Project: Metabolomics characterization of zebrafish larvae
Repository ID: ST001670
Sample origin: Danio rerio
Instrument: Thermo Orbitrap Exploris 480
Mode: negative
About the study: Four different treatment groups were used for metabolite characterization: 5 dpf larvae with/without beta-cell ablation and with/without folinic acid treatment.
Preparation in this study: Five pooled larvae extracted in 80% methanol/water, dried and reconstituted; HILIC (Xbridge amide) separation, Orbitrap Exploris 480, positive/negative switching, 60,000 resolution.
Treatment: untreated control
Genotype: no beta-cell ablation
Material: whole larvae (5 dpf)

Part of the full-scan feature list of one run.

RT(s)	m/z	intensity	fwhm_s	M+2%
377	247.112	2.1e5	3	-
377	221.093	2.0e5	3	-
377	167.061	1.8e5	4	-
377	119.026	1.1e5	3	-
377	326.054	1.0e5	3	-
377	160.038	1.0e5	16	-
377	342.119	9.3e4	3	-
377	429.091	8.5e4	3	-
377	194.049	8.2e4	3	-
377	302.212	8.1e4	6	-
377	395.070	8.0e4	3	-
377	318.062	7.3e4	4	-
377	506.262	6.8e4	3	-
377	236.060	6.7e4	3	-
377	162.023	6.4e4	15	-
377	245.971	6.4e4	3	-
377	196.072	5.8e4	3	-
377	244.015	2.6e5	4	-
377	250.058	2.2e5	4	-
377	279.135	1.8e5	4	-
377	330.203	1.0e5	5	-
377	350.109	9.9e4	7	-
377	474.236	9.7e4	3	-
377	189.040	9.4e4	5	-
377	286.177	8.9e4	5	-
377	151.056	7.0e4	3	-
377	338.073	6.1e4	5	-
377	394.103	5.7e4	4	-
378	180.053	2.6e5	11	-
378	251.104	2.2e5	7	-
378	317.126	1.7e5	3	-
378	304.034	1.5e5	14	-
378	734.913	9.2e4	4	-
378	108.029	8.6e4	9	-
378	265.138	5.6e4	5	-
379	215.140	2.9e5	4	-
379	96.970	2.4e5	43	-
379	385.246	2.0e5	5	-
379	316.188	9.4e4	5	-
379	227.168	7.7e4	3	-
